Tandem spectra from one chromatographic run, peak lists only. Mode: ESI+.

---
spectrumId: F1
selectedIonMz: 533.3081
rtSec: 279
MZ: [101.0583, 125.1025, 163.0354, 167.1051, 177.0887, 185.1329, 191.1095, 193.1210, 235.1251, 251.1740, 257.9583, 259.0963, 265.0822, 299.0587, 308.1580, 308.2453, 321.1340, 335.1742, 355.1830, 369.2263, 372.1696, 377.1797, 397.1863, 433.3456, 470.3035, 477.2006, 478.3260, 491.2159, 496.3047, 496.3357, 511.1394, 517.3058, 523.9879, 528.5209, 531.2955, 533.3013]
intensity: [45, 40, 41, 40, 38, 38, 38, 38, 41, 34, 39, 41, 39, 34, 38, 53, 34, 51, 36, 62, 48, 35, 36, 36, 36, 40, 36, 47, 43, 38, 40, 38, 48, 46, 44, 100]

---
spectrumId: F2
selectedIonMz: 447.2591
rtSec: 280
MZ: [85.0637, 109.1065, 125.0648, 133.0652, 134.0702, 134.9873, 140.0670, 155.1131, 157.9235, 163.1473, 169.0862, 190.0860, 210.1678, 215.0024, 217.1444, 219.1380, 229.1467, 230.1406, 233.1086, 240.1541, 241.1441, 245.1383, 255.1597, 271.1532, 279.1213, 297.1331, 318.1843, 329.1999, 345.9896, 348.0968, 354.2660, 375.3214, 377.0912, 411.2337, 429.1919, 445.2791]
intensity: [11, 11, 10, 100, 16, 11, 10, 10, 11, 12, 10, 10, 10, 14, 11, 12, 12, 13, 10, 13, 10, 16, 12, 10, 20, 34, 12, 11, 13, 14, 12, 11, 10, 22, 19, 11]

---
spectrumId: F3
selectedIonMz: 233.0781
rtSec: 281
MZ: [121.1016, 191.0822, 215.1045, 215.1861, 217.1095, 228.7464, 233.0807]
intensity: [38, 43, 24, 22, 39, 4, 100]

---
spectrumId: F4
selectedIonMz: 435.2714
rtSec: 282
MZ: [131.0529, 149.0942, 155.0684, 173.0748, 211.1458, 217.1032, 227.1320, 230.1465, 233.0842, 233.1206, 245.1400, 251.2056, 271.0745, 277.1170, 287.3293, 289.0775, 293.2123, 295.0807, 325.9794, 333.0631, 373.1829, 382.2311, 387.2065, 395.2119, 399.2384, 400.2588, 404.3018, 412.0896, 414.2109, 415.4945, 417.2059, 418.2057, 419.2268, 433.2224, 433.2538, 435.2712]
intensity: [22, 21, 24, 21, 20, 25, 27, 26, 26, 22, 21, 16, 25, 20, 19, 24, 19, 21, 22, 25, 20, 21, 20, 16, 29, 24, 16, 25, 17, 20, 25, 23, 19, 18, 57, 100]

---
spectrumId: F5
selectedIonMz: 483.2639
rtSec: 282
MZ: [89.0589, 112.0792, 114.0599, 115.1196, 135.1189, 139.0688, 143.1065, 147.1152, 175.0733, 177.1311, 183.0964, 195.1374, 213.1117, 221.0578, 226.1081, 235.1282, 261.1129, 262.1580, 265.1826, 266.2520, 289.1451, 303.0599, 311.8507, 329.2141, 363.3028, 391.1793, 397.2418, 421.3338, 431.2955, 438.0845, 439.2503, 443.2717, 450.2574, 481.2243, 481.2356, 481.2547]
intensity: [40, 38, 43, 39, 48, 100, 67, 40, 39, 40, 44, 39, 43, 52, 45, 51, 41, 41, 43, 48, 50, 37, 58, 39, 43, 39, 45, 40, 52, 43, 45, 56, 54, 74, 43, 39]

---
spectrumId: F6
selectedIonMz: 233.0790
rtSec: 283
MZ: [172.2101, 176.8481, 198.2516, 214.0356, 217.1050, 217.2145, 233.0764]
intensity: [14, 14, 29, 26, 68, 5, 100]

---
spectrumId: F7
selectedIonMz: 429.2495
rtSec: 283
MZ: [99.0472, 105.0316, 107.0850, 112.1170, 121.1015, 141.0922, 143.1075, 147.0815, 155.0684, 157.0851, 167.1084, 168.1104, 194.1279, 203.1359, 226.1439, 231.1458, 243.0927, 247.1606, 257.1002, 274.7164, 279.0829, 293.1170, 293.1408, 299.0999, 311.1245, 320.2227, 328.2228, 333.1973, 353.1478, 355.2055, 375.2480, 387.0891, 393.2385, 394.2676, 395.2411, 397.2616]
intensity: [48, 34, 40, 39, 56, 38, 53, 36, 56, 36, 67, 34, 43, 49, 36, 47, 47, 61, 38, 40, 35, 37, 43, 53, 52, 36, 43, 37, 37, 36, 41, 40, 45, 42, 100, 37]

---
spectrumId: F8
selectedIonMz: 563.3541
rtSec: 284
MZ: [101.0463, 119.0864, 125.0981, 141.0875, 195.0402, 208.0920, 233.0811, 243.1236, 251.1583, 263.0754, 264.1316, 270.0836, 287.1709, 314.1262, 322.1894, 331.2660, 351.2303, 353.2300, 361.1386, 371.1465, 371.2422, 397.2378, 440.4552, 447.2574, 470.2993, 479.2787, 499.3520, 504.1255, 520.3175, 528.3245, 532.0092, 544.3270, 548.3835, 560.3517, 561.3278, 563.3497]
intensity: [39, 37, 32, 32, 45, 39, 36, 62, 32, 37, 34, 37, 37, 46, 36, 38, 48, 47, 48, 34, 36, 39, 39, 32, 36, 36, 47, 43, 42, 46, 39, 37, 47, 40, 34, 100]

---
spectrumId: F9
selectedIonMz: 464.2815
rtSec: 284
MZ: [83.0479, 89.0589, 109.1022, 112.1086, 125.0958, 125.9444, 139.1118, 140.1210, 149.0231, 149.0626, 171.1110, 189.0949, 189.1660, 208.0375, 211.0995, 213.1088, 237.0816, 241.1446, 245.1383, 249.1159, 260.1116, 271.1469, 279.1560, 309.0276, 317.8260, 341.1055, 345.0951, 363.2093, 367.1398, 389.2001, 411.2047, 419.2430, 429.2456, 430.2428, 456.2055, 462.2915]
intensity: [36, 47, 34, 36, 38, 37, 65, 41, 76, 31, 41, 31, 49, 33, 35, 31, 66, 36, 71, 37, 33, 48, 38, 37, 39, 80, 38, 32, 36, 36, 38, 31, 100, 48, 31, 31]

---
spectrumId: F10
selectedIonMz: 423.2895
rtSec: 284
MZ: [135.1120, 152.0900, 161.0137, 175.0787, 183.1772, 186.7976, 193.0824, 212.1031, 213.0915, 213.1263, 218.1414, 233.1080, 240.2308, 241.2369, 245.1490, 267.1611, 268.1010, 275.1252, 275.1549, 281.1325, 285.0795, 285.1835, 303.1292, 304.1581, 333.2156, 344.1800, 365.1201, 369.6621, 369.7462, 385.2610, 389.1964, 392.1118, 398.2768, 408.2809, 421.2261, 423.2842]
intensity: [10, 11, 8, 14, 29, 15, 11, 13, 13, 10, 9, 11, 100, 30, 13, 12, 16, 14, 13, 8, 10, 11, 13, 6, 17, 8, 10, 16, 5, 10, 10, 9, 11, 14, 22, 59]

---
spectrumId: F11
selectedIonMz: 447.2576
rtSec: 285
MZ: [119.0452, 123.0785, 147.0791, 149.0239, 150.0303, 157.0901, 171.0999, 176.1192, 179.1476, 191.1179, 203.1237, 209.1430, 228.0613, 232.1322, 240.2321, 241.1454, 252.1423, 261.1580, 267.1481, 268.2182, 271.2055, 280.1301, 289.1283, 333.1140, 344.2021, 357.2393, 381.2253, 392.2456, 393.2936, 415.2961, 427.3003, 429.2668, 430.2765, 431.2667, 439.9465, 445.2660]
intensity: [38, 58, 38, 46, 50, 40, 41, 41, 43, 40, 40, 38, 49, 51, 46, 38, 41, 37, 42, 40, 46, 42, 40, 40, 52, 42, 39, 50, 39, 48, 39, 67, 47, 48, 38, 100]

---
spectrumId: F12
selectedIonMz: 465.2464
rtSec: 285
MZ: [89.0608, 118.0885, 123.0785, 149.0629, 155.1056, 157.0851, 165.8934, 167.0733, 167.1041, 169.1223, 171.1007, 175.0997, 183.1395, 199.1400, 203.1067, 210.1591, 211.0939, 227.1364, 259.0100, 263.1633, 265.0953, 268.1205, 315.1490, 321.1021, 341.1008, 363.1703, 382.2351, 406.2309, 407.1610, 407.2412, 429.2459, 434.1945, 462.2422, 463.2252, 463.2733, 465.2476]
intensity: [17, 16, 15, 22, 19, 14, 16, 14, 19, 16, 20, 20, 19, 15, 14, 18, 14, 19, 16, 16, 15, 21, 18, 22, 16, 18, 20, 14, 21, 18, 15, 15, 16, 19, 16, 100]

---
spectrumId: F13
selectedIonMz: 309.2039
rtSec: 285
MZ: [77.8895, 88.0487, 105.0174, 167.1016, 171.1735, 193.1293, 200.0584, 203.1039, 205.1204, 223.0397, 223.1347, 225.1407, 235.0856, 237.1108, 238.0914, 245.1521, 263.0182, 264.1672, 287.1003, 290.1839, 291.1970, 292.1949, 293.8323, 307.2012, 309.2060]
intensity: [5, 20, 5, 31, 16, 45, 27, 42, 40, 38, 46, 22, 31, 44, 40, 14, 34, 38, 34, 38, 100, 38, 40, 59, 67]

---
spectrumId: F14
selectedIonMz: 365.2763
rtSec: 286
MZ: [119.0951, 123.1292, 125.1003, 136.0657, 137.0623, 139.0735, 160.0540, 161.1348, 162.1305, 187.0775, 195.0986, 201.0888, 218.1443, 240.2306, 251.0922, 255.9254, 262.2110, 263.0214, 267.0863, 285.1566, 289.0674, 307.2715, 308.2838, 309.2828, 332.1930, 332.2799, 335.0833, 346.1225, 347.2181, 349.2065, 349.2473, 349.3031, 354.2097, 363.1967, 363.2296, 365.2802]
intensity: [20, 24, 25, 23, 27, 22, 18, 20, 28, 25, 26, 27, 29, 24, 19, 28, 20, 21, 23, 17, 15, 20, 29, 13, 27, 23, 31, 23, 15, 19, 25, 18, 27, 26, 26, 100]

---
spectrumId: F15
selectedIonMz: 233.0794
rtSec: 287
MZ: [137.1275, 183.9933, 192.9498, 217.1078]
intensity: [51, 38, 55, 100]

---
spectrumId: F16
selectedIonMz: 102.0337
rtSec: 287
MZ: [79.0155, 88.0226, 91.0283, 95.8746, 95.9272, 97.0285, 100.0298]
intensity: [36, 100, 39, 18, 10, 34, 61]

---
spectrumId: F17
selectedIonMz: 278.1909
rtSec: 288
MZ: [101.0963, 107.0830, 117.0688, 127.0691, 143.1018, 148.0934, 171.1363, 179.0846, 179.1077, 192.0837, 195.0791, 205.0805, 205.1004, 205.1215, 213.9862, 218.0357, 219.1055, 235.0825, 235.1039, 235.1343, 242.0524, 244.0918, 245.0649, 251.0166, 253.8719, 266.7518, 278.1923]
intensity: [42, 53, 45, 48, 74, 35, 82, 62, 55, 35, 58, 41, 43, 62, 48, 45, 50, 56, 37, 65, 57, 50, 46, 48, 20, 13, 100]

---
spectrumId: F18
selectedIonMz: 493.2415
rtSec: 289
MZ: [80.9489, 95.0452, 125.0425, 129.0985, 147.1200, 167.0758, 170.1087, 171.1162, 177.0490, 183.1422, 185.1303, 190.0667, 225.0928, 230.1254, 239.0954, 249.1112, 249.1460, 267.1188, 269.1207, 276.1945, 294.0912, 306.1430, 330.2573, 362.1820, 435.2596, 448.1864, 451.1457, 455.2804, 455.3356, 461.2852, 474.2900, 475.2745, 479.1264, 491.2699, 491.3015, 493.2353]
intensity: [20, 25, 22, 26, 25, 20, 23, 25, 19, 18, 20, 28, 21, 19, 24, 24, 22, 18, 19, 23, 23, 23, 20, 22, 22, 22, 23, 18, 21, 22, 24, 25, 19, 21, 40, 100]

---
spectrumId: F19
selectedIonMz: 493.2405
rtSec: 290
MZ: [93.0709, 102.1282, 148.9630, 149.1038, 169.1221, 186.1458, 198.1311, 207.1351, 234.1687, 245.1239, 249.1270, 262.9856, 267.1218, 277.1102, 305.1466, 317.1669, 320.1335, 322.1570, 323.1533, 334.1593, 338.0846, 367.2081, 384.1609, 398.2723, 398.6890, 415.3159, 425.2762, 450.2632, 457.2892, 461.1738, 461.2744, 472.2582, 473.2773, 475.3024, 491.2695, 493.2431]
intensity: [25, 42, 30, 35, 33, 24, 29, 26, 34, 27, 31, 24, 35, 27, 35, 32, 37, 26, 42, 26, 33, 25, 24, 32, 29, 38, 36, 26, 27, 37, 27, 27, 25, 30, 25, 100]

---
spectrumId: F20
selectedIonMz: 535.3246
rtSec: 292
MZ: [95.0471, 125.0913, 139.0780, 154.0550, 177.0542, 187.1099, 209.1198, 217.1265, 251.0730, 265.1403, 267.1641, 275.2106, 278.1006, 285.0724, 300.8488, 302.1743, 305.2126, 309.1676, 323.0569, 326.1370, 336.8247, 369.2414, 387.2100, 465.2641, 483.3168, 497.3013, 498.2416, 499.3338, 517.1749, 518.2604, 525.3126, 532.3366, 532.7748, 533.2904, 533.3184, 535.3226]
intensity: [36, 41, 50, 44, 36, 41, 42, 39, 51, 37, 36, 40, 39, 36, 40, 42, 39, 52, 37, 52, 36, 40, 42, 45, 36, 39, 43, 36, 37, 45, 40, 36, 38, 59, 83, 100]

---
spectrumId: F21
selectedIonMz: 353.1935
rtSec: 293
MZ: [93.0690, 97.1048, 105.0703, 111.0796, 126.0069, 133.0677, 138.0251, 167.1118, 171.1266, 173.0956, 173.1375, 179.0650, 191.1782, 211.0273, 223.0989, 224.9944, 248.0646, 263.2373, 280.1666, 291.1836, 294.1321, 296.1300, 300.1598, 300.2734, 319.1919, 319.2345, 322.6713, 330.1019, 332.1204, 334.1814, 334.2068, 337.2848, 349.1135, 351.1780, 351.2339, 353.1981]
intensity: [38, 56, 61, 50, 65, 43, 37, 47, 73, 33, 31, 47, 36, 53, 44, 44, 45, 31, 45, 42, 43, 49, 72, 14, 52, 43, 41, 32, 32, 39, 27, 53, 28, 33, 49, 100]

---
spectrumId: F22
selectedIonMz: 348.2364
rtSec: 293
MZ: [96.0479, 98.0690, 99.0499, 121.1037, 125.0943, 150.1008, 155.0708, 171.0902, 173.1192, 175.1128, 175.9635, 189.1125, 195.1263, 211.1400, 211.1746, 229.1252, 229.1493, 241.1037, 241.1284, 247.2105, 258.0254, 261.1000, 272.1064, 277.1236, 283.1425, 289.0605, 296.2292, 308.0498, 311.2261, 313.2155, 329.2248, 331.2261, 341.0924, 346.2494]
intensity: [38, 42, 48, 100, 41, 25, 17, 10, 36, 22, 30, 29, 32, 17, 27, 46, 39, 22, 53, 29, 31, 24, 39, 35, 9, 41, 42, 16, 24, 60, 25, 13, 35, 24]

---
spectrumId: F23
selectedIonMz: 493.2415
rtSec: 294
MZ: [91.0719, 109.1043, 133.0838, 139.0688, 149.1307, 155.1056, 166.1444, 184.0796, 203.1464, 211.1256, 245.1334, 249.1053, 251.1080, 265.0921, 282.1501, 287.1980, 336.1833, 347.1182, 355.0596, 357.1867, 376.1305, 409.1291, 409.6800, 413.2649, 429.1185, 444.2015, 452.9717, 455.2611, 457.2551, 469.2395, 473.3653, 474.2292, 491.2809, 491.2915, 491.3055, 493.2434]
intensity: [7, 6, 6, 6, 8, 6, 7, 6, 6, 8, 6, 11, 6, 7, 8, 7, 8, 6, 6, 7, 9, 7, 7, 7, 6, 7, 6, 6, 6, 6, 6, 6, 10, 8, 21, 100]

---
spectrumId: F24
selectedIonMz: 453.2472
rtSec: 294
MZ: [97.0716, 97.1088, 107.0830, 121.1016, 124.1239, 135.0820, 175.1129, 179.0678, 179.1317, 181.0872, 191.0794, 193.0548, 197.0974, 198.7727, 199.1344, 203.1180, 211.1170, 225.1257, 225.1645, 247.1701, 269.0132, 281.0826, 334.2106, 337.1645, 339.2227, 357.7542, 368.2073, 373.2022, 385.1868, 391.2462, 425.1866, 430.1239, 436.2018, 451.1796, 451.2741, 453.2462]
intensity: [24, 19, 13, 13, 15, 17, 21, 13, 16, 19, 15, 23, 16, 18, 15, 14, 17, 15, 14, 16, 16, 14, 14, 16, 16, 31, 14, 15, 15, 16, 22, 17, 14, 16, 18, 100]

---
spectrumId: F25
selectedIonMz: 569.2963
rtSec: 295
MZ: [99.0440, 107.0871, 135.1143, 140.0670, 179.1050, 199.1148, 209.0769, 214.1375, 215.1423, 218.1532, 227.1284, 251.1269, 281.1625, 284.1438, 285.1432, 287.1508, 291.1532, 308.1302, 317.2239, 339.1861, 345.1432, 364.1977, 365.2341, 377.0641, 398.1577, 415.2353, 421.2564, 519.3206, 531.4044, 535.3424, 550.3174, 561.7174, 566.2828, 567.2755, 567.3261, 569.2936]
intensity: [23, 13, 16, 22, 18, 13, 16, 19, 17, 17, 21, 17, 14, 16, 16, 14, 16, 15, 13, 15, 18, 14, 15, 20, 14, 19, 15, 15, 16, 19, 14, 18, 16, 30, 21, 100]

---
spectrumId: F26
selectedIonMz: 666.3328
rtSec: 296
MZ: [111.0440, 154.9051, 155.0710, 156.0751, 173.0486, 173.0805, 187.1020, 217.1100, 218.1150, 219.1114, 221.0786, 227.1406, 235.0734, 237.1322, 242.1019, 243.1250, 260.1438, 336.8470, 377.1528, 389.1818, 394.1851, 395.2356, 419.2269, 433.2133, 499.2277, 500.1387, 605.2852, 619.3670, 631.3077, 647.3186, 649.3084, 649.7163, 650.3011, 651.3109, 663.3973, 666.3286]
intensity: [11, 10, 34, 29, 10, 45, 10, 22, 17, 11, 14, 11, 10, 10, 11, 11, 9, 10, 9, 20, 10, 9, 10, 12, 10, 9, 18, 9, 12, 10, 100, 11, 24, 14, 16, 96]

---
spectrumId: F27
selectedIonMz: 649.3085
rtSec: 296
MZ: [99.0460, 111.0440, 118.0884, 151.0865, 155.0712, 175.0746, 197.0918, 219.1968, 261.1501, 267.1774, 275.1977, 279.1727, 283.1527, 285.1508, 297.1059, 302.0710, 302.2265, 309.7865, 316.1025, 356.1129, 357.1791, 397.2261, 415.1502, 433.1984, 445.6607, 475.2486, 475.3006, 489.2926, 495.3001, 501.2552, 533.2619, 543.3397, 550.8911, 593.3263, 643.2465, 649.3068]
intensity: [17, 15, 17, 20, 49, 21, 18, 18, 16, 21, 15, 18, 18, 16, 20, 17, 18, 15, 17, 17, 28, 17, 21, 17, 17, 17, 16, 17, 22, 20, 17, 19, 16, 17, 16, 100]

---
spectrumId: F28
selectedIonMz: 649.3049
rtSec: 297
MZ: [111.0441, 155.0697, 156.0787, 165.0927, 167.1039, 173.0812, 176.0319, 203.1263, 205.0859, 208.0889, 209.1513, 217.1089, 218.1118, 225.1344, 227.1280, 231.1184, 239.0890, 239.9905, 243.1172, 277.2558, 289.1367, 302.2158, 337.1020, 351.1479, 362.2460, 371.1997, 411.1534, 415.1862, 419.2263, 423.2697, 437.2148, 455.2163, 469.3422, 531.8803, 632.8363, 649.3031]
intensity: [11, 28, 11, 11, 11, 29, 12, 11, 10, 13, 12, 31, 15, 13, 10, 11, 12, 10, 13, 11, 11, 12, 15, 12, 10, 11, 11, 11, 10, 11, 13, 10, 10, 10, 11, 100]

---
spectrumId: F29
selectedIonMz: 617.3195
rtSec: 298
MZ: [122.0857, 167.0654, 167.1090, 169.1971, 171.1039, 193.1180, 227.1374, 238.1462, 247.1697, 291.1935, 293.1610, 301.0626, 323.2283, 325.1540, 375.2361, 379.2516, 391.2614, 393.2655, 397.2212, 411.1953, 411.2232, 431.2785, 434.1732, 443.2587, 459.1737, 465.3112, 474.3210, 559.2928, 581.3199, 582.2933, 597.2932, 599.3440, 600.2946, 603.3085, 615.3051, 615.3393]
intensity: [48, 53, 100, 40, 68, 54, 83, 47, 45, 53, 62, 43, 40, 47, 39, 44, 42, 48, 44, 86, 48, 57, 42, 54, 49, 43, 39, 42, 47, 48, 51, 57, 41, 40, 52, 56]

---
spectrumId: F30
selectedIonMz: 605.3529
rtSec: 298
MZ: [119.0885, 143.0897, 153.1064, 156.0675, 158.9992, 171.0978, 177.1309, 202.1132, 213.1318, 217.1030, 222.0666, 235.1676, 269.1694, 277.1432, 289.2428, 291.0748, 293.0589, 294.2171, 297.1432, 302.1950, 307.1856, 313.2140, 333.1970, 337.2006, 367.2271, 427.2339, 443.2880, 445.1893, 489.2392, 506.2205, 523.2914, 545.1895, 559.2318, 575.2725, 585.3627, 603.3253]
intensity: [43, 56, 60, 60, 52, 46, 70, 56, 57, 42, 53, 56, 52, 54, 43, 51, 54, 49, 49, 42, 46, 49, 56, 47, 45, 48, 44, 47, 46, 64, 52, 54, 56, 43, 54, 100]

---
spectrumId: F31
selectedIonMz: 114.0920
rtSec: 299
MZ: [96.0810, 114.0906]
intensity: [19, 100]

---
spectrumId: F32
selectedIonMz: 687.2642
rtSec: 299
MZ: [95.0878, 103.0807, 129.0577, 133.0654, 140.0715, 163.1166, 165.1617, 209.1198, 239.1383, 248.1490, 253.1975, 259.1729, 280.2663, 342.1358, 389.2116, 402.1379, 405.2134, 420.2406, 430.2307, 492.0929, 496.3133, 501.2414, 511.2606, 561.3730, 566.5992, 573.2005, 575.3347, 603.8019, 623.3555, 632.2665, 649.3864, 654.3503, 671.4053, 684.3746, 685.3408, 687.2633]
intensity: [29, 32, 36, 29, 30, 28, 32, 30, 25, 27, 25, 26, 25, 28, 25, 37, 25, 26, 25, 27, 26, 28, 35, 25, 27, 27, 30, 39, 25, 27, 26, 30, 26, 48, 37, 100]

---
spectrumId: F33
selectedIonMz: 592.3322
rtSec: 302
MZ: [99.0835, 139.0747, 161.0766, 171.1015, 189.0894, 195.0957, 195.1235, 201.0408, 209.1170, 216.1516, 227.1276, 228.1321, 229.1342, 259.0194, 265.1761, 281.1257, 289.1483, 291.9235, 297.1982, 353.1104, 387.1978, 399.2375, 401.2131, 405.2896, 415.2354, 417.2467, 447.1935, 448.2030, 489.2395, 525.3174, 528.2649, 537.3359, 539.2830, 557.2907, 575.3052, 589.3427]
intensity: [29, 29, 28, 80, 30, 28, 30, 31, 31, 27, 73, 49, 39, 27, 30, 31, 27, 31, 27, 30, 100, 27, 27, 41, 30, 34, 45, 29, 28, 28, 28, 45, 78, 44, 33, 36]

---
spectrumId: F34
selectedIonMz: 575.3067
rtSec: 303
MZ: [96.0226, 98.1045, 125.0647, 125.0983, 134.8879, 153.0992, 171.0973, 189.1125, 191.0683, 199.0996, 211.1400, 227.1252, 300.1357, 323.1847, 347.1958, 369.1852, 370.1857, 379.2154, 383.2072, 387.2014, 389.1843, 389.2118, 390.2361, 398.2184, 401.2167, 415.2373, 416.2338, 453.1873, 461.2125, 466.7191, 521.2688, 530.3185, 539.2882, 557.2941, 558.3303, 573.3012]
intensity: [24, 18, 21, 17, 16, 21, 19, 24, 18, 23, 18, 100, 18, 17, 20, 27, 29, 19, 22, 26, 17, 19, 17, 23, 20, 32, 18, 18, 17, 17, 26, 21, 17, 20, 17, 29]

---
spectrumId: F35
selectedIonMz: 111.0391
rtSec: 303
MZ: [87.0042, 96.0059, 99.0123, 100.0297]
intensity: [100, 53, 52, 45]

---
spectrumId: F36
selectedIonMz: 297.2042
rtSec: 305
MZ: [107.0829, 109.0960, 110.9707, 111.1131, 121.0972, 121.1190, 127.0691, 129.0939, 133.0628, 135.1189, 155.0783, 155.1055, 155.1427, 167.1092, 173.1140, 181.0497, 184.0256, 189.0457, 193.1596, 196.1384, 197.0192, 209.1142, 211.9582, 233.2177, 253.1438, 257.2468, 259.1731, 261.2285, 262.2223, 269.0946, 279.2240, 280.1999, 281.1691, 283.1191, 287.1709, 297.2085]
intensity: [83, 34, 37, 31, 39, 22, 42, 51, 41, 44, 48, 48, 45, 29, 42, 27, 37, 30, 33, 33, 45, 45, 23, 37, 23, 45, 22, 30, 27, 30, 80, 21, 30, 31, 41, 100]

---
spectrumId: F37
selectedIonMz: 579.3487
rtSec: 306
MZ: [142.0929, 171.1026, 177.0940, 181.1166, 189.1141, 219.1025, 222.1824, 227.1270, 229.8088, 237.1107, 245.1414, 249.0362, 293.1341, 352.2593, 355.2020, 369.2266, 372.2234, 373.2265, 380.2592, 383.2022, 388.2613, 400.6646, 401.0467, 402.2476, 409.2333, 415.2360, 417.2208, 453.1790, 525.2976, 526.3159, 543.3152, 561.3261, 565.3510, 577.2917, 577.3331, 579.3518]
intensity: [38, 40, 41, 36, 77, 42, 51, 95, 43, 45, 77, 37, 40, 43, 58, 100, 41, 86, 40, 57, 42, 42, 52, 40, 42, 52, 45, 44, 55, 42, 84, 73, 45, 44, 64, 84]

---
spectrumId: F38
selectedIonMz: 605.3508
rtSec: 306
MZ: [105.0683, 126.0939, 148.0619, 167.0732, 172.1163, 177.0940, 214.1141, 219.1114, 227.1284, 244.0731, 251.1142, 265.1373, 271.2054, 276.1516, 278.1837, 280.2166, 307.1364, 321.1270, 323.0964, 337.0923, 351.1856, 354.1984, 356.2066, 374.2166, 379.2636, 385.1867, 451.2639, 461.2895, 466.1568, 467.1918, 475.3568, 503.2224, 513.5379, 517.3155, 579.4144, 589.3959]
intensity: [71, 63, 67, 70, 82, 66, 66, 92, 84, 66, 62, 75, 87, 76, 62, 82, 71, 71, 82, 76, 66, 67, 86, 63, 66, 80, 65, 66, 100, 66, 66, 75, 65, 72, 82, 85]

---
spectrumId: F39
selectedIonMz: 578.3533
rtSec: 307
MZ: [97.1010, 125.0937, 144.1072, 149.0967, 157.0777, 161.0793, 165.1287, 171.1022, 187.1483, 213.1177, 226.1112, 227.1297, 230.1587, 231.1250, 250.1859, 260.3235, 261.1452, 268.1857, 355.2095, 369.2801, 373.2228, 387.2380, 395.2081, 399.1780, 401.2126, 415.2377, 421.1708, 440.2594, 443.1464, 447.2192, 478.2438, 525.3022, 543.3230, 543.4465, 547.7742, 561.3232]
intensity: [42, 86, 36, 36, 31, 39, 32, 42, 39, 32, 33, 42, 32, 37, 32, 44, 31, 34, 31, 34, 100, 48, 33, 38, 97, 32, 38, 33, 33, 42, 31, 31, 68, 33, 34, 40]

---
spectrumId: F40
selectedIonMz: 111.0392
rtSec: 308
MZ: [87.0040, 87.0944, 88.0226, 93.0710, 96.0110, 97.0277, 100.0238, 108.9591]
intensity: [100, 13, 93, 38, 38, 50, 50, 29]

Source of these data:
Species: Homo sapiens
Mass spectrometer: maXis
Method: C18 reverse phase, ESI positive, maXis
Extract: ethanol-water (1:1)
Material: skin swab
Clinical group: healthy
Study: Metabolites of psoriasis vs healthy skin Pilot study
